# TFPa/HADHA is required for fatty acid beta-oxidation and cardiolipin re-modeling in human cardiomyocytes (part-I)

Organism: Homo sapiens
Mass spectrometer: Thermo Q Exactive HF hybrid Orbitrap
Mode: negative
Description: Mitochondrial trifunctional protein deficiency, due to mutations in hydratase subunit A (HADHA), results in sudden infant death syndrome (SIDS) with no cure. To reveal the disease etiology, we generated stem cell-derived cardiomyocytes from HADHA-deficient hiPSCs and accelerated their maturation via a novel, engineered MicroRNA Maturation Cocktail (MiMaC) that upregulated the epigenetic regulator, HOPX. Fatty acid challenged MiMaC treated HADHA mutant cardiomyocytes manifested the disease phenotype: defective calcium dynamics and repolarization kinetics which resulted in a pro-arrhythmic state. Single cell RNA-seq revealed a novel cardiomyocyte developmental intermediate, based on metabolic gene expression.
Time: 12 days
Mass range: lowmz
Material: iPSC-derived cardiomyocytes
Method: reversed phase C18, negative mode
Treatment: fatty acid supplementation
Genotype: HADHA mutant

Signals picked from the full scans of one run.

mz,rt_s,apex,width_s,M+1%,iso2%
123.901,2,9.0e5,4,-,-
164.835,2,4.4e5,3,-,-
125.899,2,3.0e5,5,-,-
208.930,2,1.8e5,12,-,-
162.838,3,1.3e6,3,-,-
187.860,3,4.9e5,3,-,-
189.857,3,3.5e5,3,-,-
186.883,3,2.0e5,3,-,-
230.980,3,1.7e5,10,-,-
212.128,3,4.6e5,6,-,-
212.097,3,1.4e5,6,-,-
492.109,4,1.5e5,4,-,-
255.822,4,4.3e5,7,-,-
257.819,4,4.0e5,8,-,-
174.969,4,1.8e5,8,-,-
179.841,4,1.7e5,8,-,-
259.816,4,1.4e5,8,-,-
212.134,5,4.8e5,5,-,-
144.922,5,1.7e5,2,-,-
177.844,5,1.7e5,8,-,-
158.938,5,1.2e6,4,-,-
100.932,5,6.6e5,14,-,-
115.919,5,4.8e5,6,-,-
144.915,5,2.7e5,7,-,-
136.891,5,5.8e5,5,-,-
117.927,5,4.9e5,7,5,12
118.923,5,4.7e5,6,-,-
135.894,5,2.1e5,5,-,-
195.810,5,2.0e5,7,-,-
153.868,5,1.7e5,7,-,-
159.938,5,1.6e5,4,-,-
155.865,5,1.6e5,5,-,-
212.018,6,7.0e5,5,-,-
114.933,6,2.2e5,5,-,-
216.853,6,1.6e5,4,-,-
201.906,6,1.5e5,7,-,-
123.901,6,4.6e5,8,-,-
135.901,6,2.2e5,7,-,-
118.040,7,4.6e5,9,8,-
171.910,7,2.0e5,9,-,-
197.807,8,2.4e5,8,-,-
194.905,8,2.3e5,9,-,-
199.804,8,1.4e5,2,-,-
116.933,8,7.5e5,4,-,-
212.052,9,1.4e5,8,-,-
143.915,12,1.0e6,7,-,-
112.984,12,1.7e5,13,-,-
141.000,13,4.4e5,9,-,-
119.946,13,4.9e5,9,-,-
212.134,13,4.4e5,11,-,-
119.024,15,2.6e5,12,-,-
107.024,16,2.3e5,14,-,-
142.040,16,2.1e5,9,-,-
100.933,17,3.4e5,2,-,-
119.946,18,5.4e5,6,-,-
212.128,19,4.9e5,4,-,-
116.927,20,1.3e6,3,-,-
212.021,21,3.8e5,3,-,-
414.128,21,1.3e6,1,-,-
145.013,21,1.2e6,1,-,-
170.045,21,1.2e6,1,-,-
151.519,21,1.1e6,2,-,-
158.938,21,8.7e5,2,-,-
163.838,21,7.6e5,1,-,-
151.522,21,6.1e5,2,-,-
133.013,21,5.9e5,3,-,-
132.867,21,5.0e5,3,-,-
126.018,21,3.8e5,3,-,-
144.066,21,3.7e5,3,-,-
123.901,21,3.3e5,4,-,-
122.035,21,2.5e5,6,-,-
190.071,22,1.5e6,1,-,-
201.076,22,1.4e6,2,-,-
155.045,22,1.3e6,1,-,-
159.065,22,1.3e6,2,-,-
204.004,22,1.3e6,2,-,-
168.980,22,1.3e6,2,-,-
252.881,22,1.2e6,2,-,-
145.050,22,1.2e6,1,-,-
166.832,22,1.2e6,2,-,-
246.882,22,1.2e6,1,-,-
250.880,22,1.1e6,1,-,-
204.981,22,1.1e6,1,-,-
249.881,22,1.1e6,1,-,-
152.995,22,1.1e6,2,-,-
343.995,22,1.0e6,2,-,-
137.891,22,1.0e6,3,-,-
211.001,22,1.0e6,2,-,-
203.092,22,9.9e5,1,-,-
191.082,22,9.4e5,1,-,-
248.880,22,8.3e5,2,-,-
182.996,22,8.2e5,1,-,-
259.119,22,8.0e5,2,-,-
261.073,22,7.4e5,2,-,-
197.031,22,7.2e5,2,-,-
144.029,22,6.6e5,2,-,-
368.075,22,4.2e5,2,-,-
335.075,22,4.0e5,2,-,-
139.006,22,3.7e5,2,-,-
300.029,22,3.6e5,2,-,-
173.045,22,3.2e5,2,-,-
178.050,22,1.3e6,1,-,-
152.001,22,1.1e6,1,-,-
315.081,22,1.1e6,2,-,-
124.990,22,8.4e5,1,-,-
169.833,22,3.4e5,2,-,-
171.066,22,2.8e5,2,-,-
258.982,22,1.3e6,2,-,-
390.159,22,1.3e6,2,-,-
260.980,22,1.0e6,2,-,-
213.016,22,5.9e5,2,-,-
275.054,23,1.5e6,2,-,-
192.048,23,1.4e6,2,-,-
296.083,23,1.1e6,2,-,-
247.040,23,9.8e5,3,-,-
212.017,23,8.5e5,6,-,-
115.020,23,6.4e5,3,-,-
258.056,23,6.3e5,2,-,-
403.149,23,1.4e6,2,-,-
474.147,23,1.1e6,2,-,-
513.155,23,1.1e6,2,-,-
426.968,23,1.0e6,2,-,-
121.028,23,6.8e5,2,-,-
301.111,23,6.4e5,2,-,-
302.101,24,1.2e6,2,-,-
471.152,24,1.2e6,1,-,-
265.148,24,6.6e5,2,-,-
243.062,24,1.3e6,2,-,-
220.119,24,1.2e6,2,-,-
401.130,24,1.1e6,2,-,-
114.935,24,1.0e6,10,-,-
118.040,24,8.3e5,3,-,-
256.236,24,5.9e5,2,-,-
228.160,24,4.1e5,4,-,-
150.055,25,1.4e6,4,-,-
280.078,25,1.3e6,1,-,-
282.057,25,1.3e6,1,-,-
309.068,25,1.2e6,1,-,-
391.071,25,1.0e6,2,-,-
143.082,25,6.6e5,2,-,-
118.968,25,6.3e5,1,-,-
285.086,25,4.8e5,3,-,-
404.998,25,1.4e6,2,-,-
253.030,25,1.2e6,1,-,-
236.015,25,1.2e6,2,-,-
217.003,25,1.0e6,1,-,-
430.011,25,2.9e5,2,-,-
746.988,25,8.3e5,2,-,-
620.979,25,3.5e5,3,-,-
328.058,25,3.4e5,1,-,-
664.984,26,1.3e6,2,-,-
263.097,26,9.8e5,3,-,-
486.961,26,8.8e5,3,-,-
456.972,26,6.6e5,4,-,-
650.968,26,6.4e5,3,-,-
138.993,26,5.4e5,2,-,-
538.975,26,5.1e5,4,-,-
266.005,26,5.0e5,2,-,-
324.179,26,4.5e5,2,-,-
732.972,26,2.7e5,3,-,-
338.969,26,2.5e5,3,-,-
345.015,26,1.4e6,2,-,-
263.013,26,1.1e6,2,-,-
163.060,26,1.0e6,3,-,-
568.965,26,9.8e5,2,-,-
427.019,26,8.9e5,2,-,-
404.958,26,8.1e5,2,-,-
442.992,26,7.1e5,2,-,-
140.557,26,6.6e5,2,-,-
141.477,26,6.1e5,3,-,-
224.978,26,5.6e5,4,-,-
322.955,26,2.6e5,4,-,-
516.951,26,1.7e5,2,-,-
313.129,27,5.4e5,2,-,-
240.992,27,4.3e5,3,-,-
149.060,27,4.2e5,2,-,-
414.213,27,2.2e5,2,-,-
143.084,27,3.9e5,3,-,-
243.179,27,3.8e5,2,-,-
302.954,27,3.7e5,2,-,-
386.182,27,3.5e5,2,-,-
210.059,27,2.1e5,15,-,-
121.028,27,7.6e5,3,-,-
255.010,27,3.9e5,2,-,-
308.979,27,2.9e5,3,-,-
115.075,27,1.5e5,4,-,-
163.033,28,1.4e6,2,-,-
229.087,28,9.8e5,3,-,-
166.050,28,6.1e5,4,-,-
374.969,28,6.0e5,4,-,-
259.097,28,5.6e5,2,-,-
355.140,28,5.4e5,3,-,-
295.119,28,3.4e5,2,-,-
135.044,28,3.2e5,2,-,-
292.966,28,3.0e5,4,-,-
113.023,28,2.7e5,3,-,-
254.968,28,2.6e5,2,-,-
118.040,28,6.1e5,14,-,-
141.000,28,6.0e5,19,-,-
194.988,28,4.4e5,4,-,-
